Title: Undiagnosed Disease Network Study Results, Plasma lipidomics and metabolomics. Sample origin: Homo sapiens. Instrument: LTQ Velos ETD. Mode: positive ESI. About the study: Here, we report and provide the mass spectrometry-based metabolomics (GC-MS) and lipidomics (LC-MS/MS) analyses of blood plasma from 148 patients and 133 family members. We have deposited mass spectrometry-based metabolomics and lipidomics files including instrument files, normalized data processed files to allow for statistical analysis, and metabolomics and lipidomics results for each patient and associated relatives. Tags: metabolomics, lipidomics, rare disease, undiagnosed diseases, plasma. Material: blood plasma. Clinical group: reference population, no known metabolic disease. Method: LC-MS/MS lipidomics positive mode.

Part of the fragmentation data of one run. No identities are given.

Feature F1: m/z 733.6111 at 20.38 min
strong (>30%): 184.0497
medium (5-30%): 185.0873 186.0208 715.7067

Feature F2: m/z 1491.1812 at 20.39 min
strong (>30%): 731.6290 760.6369 943.6688
medium (5-30%): 774.6403

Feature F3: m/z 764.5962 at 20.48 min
strong (>30%): 184.0735 185.0772 186.0779
medium (5-30%): 187.0815

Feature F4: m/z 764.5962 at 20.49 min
strong (>30%): 184.0588 185.0482 186.0586
medium (5-30%): 187.0456 636.9932
weak (<5%): 721.5314

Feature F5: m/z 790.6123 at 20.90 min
strong (>30%): 184.0735 185.0770 186.0777
medium (5-30%): 187.0813

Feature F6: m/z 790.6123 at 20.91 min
strong (>30%): 184.0693 185.0663 186.0493
medium (5-30%): 187.0430

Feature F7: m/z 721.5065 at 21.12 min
strong (>30%): 184.0964
medium (5-30%): 185.0409 186.1588 466.4593 467.4135 597.6615 661.4787 663.5300 694.7346 703.6056 704.6476
weak (<5%): 255.1960 377.3799 575.3876

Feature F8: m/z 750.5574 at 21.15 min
strong (>30%): 184.0548 625.5591 626.5497
medium (5-30%): 185.0467 364.2558 387.2734 390.2986 392.2690 663.5007 706.4680 732.5536
weak (<5%): 651.6567 707.5256

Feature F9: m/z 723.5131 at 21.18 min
strong (>30%): 599.6675 625.7358 663.5784 664.6142 705.6104 706.6100
medium (5-30%): 184.0681 185.1713 186.0481 187.1741 305.1909 481.4172 539.3135 577.7192 582.7704 598.7108 603.6674 607.3472 662.7590 665.7424 687.8274 714.7506

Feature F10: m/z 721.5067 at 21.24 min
strong (>30%): 184.0735
medium (5-30%): 185.0772 186.0778

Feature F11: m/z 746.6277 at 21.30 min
strong (>30%): 184.0565 605.6108
medium (5-30%): 185.0470 603.5827 604.7305 728.6700

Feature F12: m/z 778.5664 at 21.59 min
strong (>30%): 386.3063 390.3007 392.3192 393.2957 394.2820 760.6376
medium (5-30%): 385.2694 387.2673 389.3420 637.6220 748.8312 759.6801

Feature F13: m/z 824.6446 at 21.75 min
strong (>30%): 184.0363 764.6990 765.6664
medium (5-30%): 185.0536 186.0935 641.6581
weak (<5%): 640.6595 781.6680

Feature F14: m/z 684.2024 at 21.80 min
strong (>30%): 149.0452 221.0848 225.0434 266.2847 341.0185 355.0708 359.0291 429.0894
medium (5-30%): 147.0660 207.0328 223.0639 239.0955 266.9994 281.0516 285.0100 292.3008 299.0623 400.9858 418.9957 475.0038
weak (<5%): 167.0556

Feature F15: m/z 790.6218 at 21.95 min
strong (>30%): 184.0737
medium (5-30%): 185.0381 747.5817

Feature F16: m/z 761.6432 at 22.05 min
strong (>30%): 184.0834
medium (5-30%): 185.0592 186.1680 743.8308
weak (<5%): 742.8391

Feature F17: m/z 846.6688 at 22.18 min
strong (>30%): 787.6509 788.7242
medium (5-30%): 661.6641

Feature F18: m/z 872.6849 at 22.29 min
strong (>30%): 812.6638 813.6557 814.6678 833.6599 842.3613 855.5925 872.6865
medium (5-30%): 184.1026 309.3264 687.7648 689.6705 807.7780 834.8463 836.8087 841.1453 843.2095 854.8040
weak (<5%): 837.7501

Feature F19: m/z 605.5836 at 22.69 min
strong (>30%): 299.2594 346.3380 570.5970 588.5984
medium (5-30%): 569.8550 587.7754

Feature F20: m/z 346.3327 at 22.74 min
strong (>30%): 272.3298
medium (5-30%): 99.0971 121.1127 135.1579 149.1479 158.1884 172.2121 328.2966 329.2473
weak (<5%): 83.1193

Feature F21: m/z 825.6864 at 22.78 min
strong (>30%): 184.0751
medium (5-30%): 765.6934 766.6948 807.8025

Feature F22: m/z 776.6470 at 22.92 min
strong (>30%): 184.0336 652.6263 776.6379
medium (5-30%): 185.0113 198.0578 733.5614
weak (<5%): 186.0281

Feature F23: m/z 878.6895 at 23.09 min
strong (>30%): 184.0503
medium (5-30%): 185.0490 186.1063 695.6976 818.6862 819.6975
weak (<5%): 860.8031

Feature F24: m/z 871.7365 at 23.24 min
strong (>30%): 688.6793 812.6093 871.7347
medium (5-30%): 687.9323 811.9799 813.7073 852.9283 853.8247 854.7200
weak (<5%): 524.6115 526.4833 573.5034 588.6561 633.4120 689.5695 752.6358 756.7222 809.7579 811.0781 835.7716 836.8216 841.8388

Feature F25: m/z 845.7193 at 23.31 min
strong (>30%): 630.6785 816.0154 816.7354 836.4883 837.2293
medium (5-30%): 184.0578 521.1716 530.4347 531.4283 607.3901 631.6752 662.5858 683.7466 785.7448 786.7742 806.8835 807.7312 809.7861 825.9458 827.6538 828.5321
weak (<5%): 754.2328

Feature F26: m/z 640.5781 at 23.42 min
strong (>30%): 283.3131 340.3369 341.3295 605.6801 623.6899
medium (5-30%): 311.3685 339.3290 622.8684

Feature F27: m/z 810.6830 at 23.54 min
strong (>30%): 184.0735 626.5842 627.5893
medium (5-30%): 146.9820 264.2693 750.5787 751.5820

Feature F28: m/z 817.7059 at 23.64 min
strong (>30%): 184.0267
medium (5-30%): 185.0156 186.0313 757.5920 760.6947 761.6451 799.8372
weak (<5%): 774.6488

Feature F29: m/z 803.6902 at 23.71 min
strong (>30%): 184.1091
medium (5-30%): 185.0103 784.7419 785.7476

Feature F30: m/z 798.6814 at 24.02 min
strong (>30%): 780.7548
medium (5-30%): 618.6617 636.6809

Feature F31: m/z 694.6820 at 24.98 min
strong (>30%): 309.2975 311.3062 676.6921
medium (5-30%): 636.6796 677.5721 686.1647
weak (<5%): 310.2814 385.3727 634.4409 658.6078 659.5602

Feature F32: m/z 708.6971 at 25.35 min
strong (>30%): 632.6606 650.6591 690.7448 691.5498
medium (5-30%): 409.4305 411.4300 437.2999 451.2672 575.9341 578.2955 603.6024 623.4686 645.7325 648.3643 649.3671 651.3546 652.2034 663.4117 672.7680 673.6463 689.8830
weak (<5%): 608.4313

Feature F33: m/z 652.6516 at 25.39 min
strong (>30%): 634.6495
medium (5-30%): 266.2846 280.2997 284.2951 297.2790 298.3107 311.2945 354.3735 368.3890 616.6404
weak (<5%): 316.3216

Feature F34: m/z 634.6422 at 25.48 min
strong (>30%): 616.7031
medium (5-30%): 264.2920 265.2924 266.3063 604.6735 615.8987 617.4549

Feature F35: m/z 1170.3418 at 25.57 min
strong (>30%): 1110.4639 1134.2354 1152.1461 1153.0237
medium (5-30%): 493.4644 696.2270 830.0516 901.8092 908.8594 954.1445 998.0892 1008.0652 1010.2144 1080.1090 1085.5292 1108.9916 1111.5278 1112.6312 1127.4635 1135.1490 1153.6364 1161.9874

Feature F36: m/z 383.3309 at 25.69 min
strong (>30%): 365.2792
medium (5-30%): 123.0826 137.1681 157.1602 197.1276 211.1285 239.1893 251.2014 253.1703 267.1617 269.1577 281.1446 295.1320 301.2964 309.2578 323.2109 325.2119 327.1262 337.3071 341.3590 347.3417 366.2097

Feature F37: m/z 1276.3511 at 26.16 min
strong (>30%): 149.0451 221.0848 225.0431 281.0518 285.0100 299.0622 341.0184 355.0707 359.0292 415.0377
medium (5-30%): 147.0658 167.0548 207.0333 209.0118 239.0950 266.9987 295.1018 344.9775 400.9846 429.0883 474.9967 503.1080

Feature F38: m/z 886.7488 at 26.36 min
strong (>30%): 575.5891 869.8787
medium (5-30%): 601.6216 603.6407 851.8990 868.2695 869.2059
weak (<5%): 573.6194 577.6124 613.5659

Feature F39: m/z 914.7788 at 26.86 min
strong (>30%): 603.5904 897.7745
medium (5-30%): 601.6300 615.5706
weak (<5%): 879.8177

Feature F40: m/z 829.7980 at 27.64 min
strong (>30%): 523.4728 570.5482
medium (5-30%): 95.0850 225.2222 272.2975
weak (<5%): 109.1014

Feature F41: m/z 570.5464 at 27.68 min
strong (>30%): 225.2024 272.3119
medium (5-30%): 123.1112 254.3103 271.3019 299.2603 328.3484 496.5496 553.4830

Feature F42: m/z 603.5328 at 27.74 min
strong (>30%): 265.2833 319.3426 320.3105 339.3391 546.5237
medium (5-30%): 135.1481 149.1724 163.1852 245.2814 246.2822 247.2814 263.2728 264.2962 266.2928 321.3194 322.3314 340.3177 510.5252 528.5395 529.5166 547.5594 584.5486

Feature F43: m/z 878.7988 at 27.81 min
strong (>30%): 597.5381 599.5433 623.5571 861.8373
medium (5-30%): 575.5909 576.6069 577.5568 578.5582 579.6310 580.6653 581.5436 601.6615 602.5715 603.5865 604.5547 605.5887 625.5993 843.9798
weak (<5%): 598.2631

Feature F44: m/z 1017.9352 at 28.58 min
strong (>30%): 369.3690 649.6567
medium (5-30%): 493.5214 565.5587 647.6770
weak (<5%): 729.7062

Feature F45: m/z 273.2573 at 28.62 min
strong (>30%): 147.1417 161.1520 175.1733 177.1779 189.1689 191.1851 203.2266 217.2251
medium (5-30%): 95.1012 105.1219 107.1281 109.1192 119.1472 121.1020 123.1554 133.1018 135.0931 151.1894 163.1842 165.1599 231.2126

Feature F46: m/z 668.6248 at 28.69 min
strong (>30%): 283.2879 311.3180 369.4343 370.3810 371.3589 650.6536
medium (5-30%): 608.4628 609.3505 610.4980 611.4215 651.5570
weak (<5%): 325.3233 633.0769

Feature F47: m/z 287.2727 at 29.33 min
strong (>30%): 135.0789 161.1467 175.1650 189.1827 203.1736 217.2181 231.1927 287.2770
medium (5-30%): 95.1122 109.1164 121.0888 133.0926 147.1251 149.1313 163.1753 165.1917 177.1412 179.2097 191.2006 205.2168 245.2812 259.2560

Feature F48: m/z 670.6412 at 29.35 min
strong (>30%): 370.3759 652.5661 653.5038
medium (5-30%): 283.2803 285.2916 303.3345 311.2032 312.3567 369.3790 371.3951 397.3090 532.3849 555.4690 582.8509 596.5364 610.3024 611.3047 612.3901 624.8582 634.6124 635.6009 662.1827

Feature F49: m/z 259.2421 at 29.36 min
strong (>30%): 133.1125 175.1591 189.1738 203.1634
medium (5-30%): 95.1287 105.1426 107.0434 109.0876 119.0983 121.1306 123.1328 135.1743 137.1621 149.1271 151.1386 161.2090 163.1142 165.2041 177.1552 217.1667 231.2056 241.1345

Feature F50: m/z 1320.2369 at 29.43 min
strong (>30%): 641.9023 937.9625 1260.1782 1285.0558 1301.6433 1302.5081 1311.3982
medium (5-30%): 625.5237 789.6191 951.5662 1007.9611 1062.5010 1104.3027 1134.8123 1181.4819 1184.3933 1185.8739 1235.5557 1238.8148 1247.5334 1261.3151 1278.3805

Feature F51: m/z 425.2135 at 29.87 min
strong (>30%): 365.1783 407.3362
medium (5-30%): 123.1558 181.0827 195.1443 237.1956 251.2079 267.2112 281.1064 295.2678 307.3053 311.2690 323.3430 337.2527 343.2147 351.2731 367.2257 379.4385 381.3062 383.4009 389.3356 408.3149

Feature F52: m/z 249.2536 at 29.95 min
strong (>30%): 132.1250
medium (5-30%): 118.1255 231.1529

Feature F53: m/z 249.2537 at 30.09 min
strong (>30%): 132.1280
medium (5-30%): 118.1344 231.1335

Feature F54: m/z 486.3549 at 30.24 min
strong (>30%): 265.1421 283.2626 311.2968 343.1283 357.4294 401.1498 435.2357

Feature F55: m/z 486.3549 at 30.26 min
strong (>30%): 399.2725 469.3557 486.3513
medium (5-30%): 401.0749 426.1734 428.2520 468.2522
weak (<5%): 315.1893 355.2521 356.2271 367.3665 396.1348 398.3030 404.1634 412.3354 423.1360 427.1629 440.2423 441.3076 442.2823 450.0094 451.3318

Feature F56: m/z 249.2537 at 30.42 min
strong (>30%): 132.1391
medium (5-30%): 118.1285 231.2031

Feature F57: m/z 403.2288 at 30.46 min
strong (>30%): 283.2638
medium (5-30%): 284.2672 384.2292

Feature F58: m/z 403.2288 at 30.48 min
strong (>30%): 283.3146 329.1295
medium (5-30%): 284.3004 384.3305 385.3240
weak (<5%): 343.2385 361.0939 386.3342

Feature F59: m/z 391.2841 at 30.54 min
strong (>30%): 149.0134 150.0023 279.0896 280.1399 391.2797
medium (5-30%): 167.0501 168.0569 261.2062 262.1273 332.2427 334.2393 374.2498 375.1591
weak (<5%): 304.1566 329.2751 346.3687 348.2031 350.1548 351.1945 356.3419 357.2560 373.3700

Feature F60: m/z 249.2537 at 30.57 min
strong (>30%): 132.1254
medium (5-30%): 118.1131 231.1523

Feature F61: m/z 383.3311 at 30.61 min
strong (>30%): 365.2786
medium (5-30%): 123.0302 137.0854 157.0894 163.1572 223.1752 239.2067 247.2201 251.1499 253.1735 281.2198 295.0969 301.2574 309.1895 323.1659 324.2479 325.1381 327.0966 337.3229 347.3146 355.3345 366.2449

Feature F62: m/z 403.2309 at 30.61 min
strong (>30%): 283.2637
medium (5-30%): 284.2671 384.2291

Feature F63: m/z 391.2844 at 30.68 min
strong (>30%): 149.0361 150.0214 279.1719 280.1308 391.2892
medium (5-30%): 114.1304 167.0704 168.1139 261.1776 262.0995 332.1877 334.3187 374.2826 375.2623
weak (<5%): 346.2770 348.1938 356.4252 357.2628 373.3142
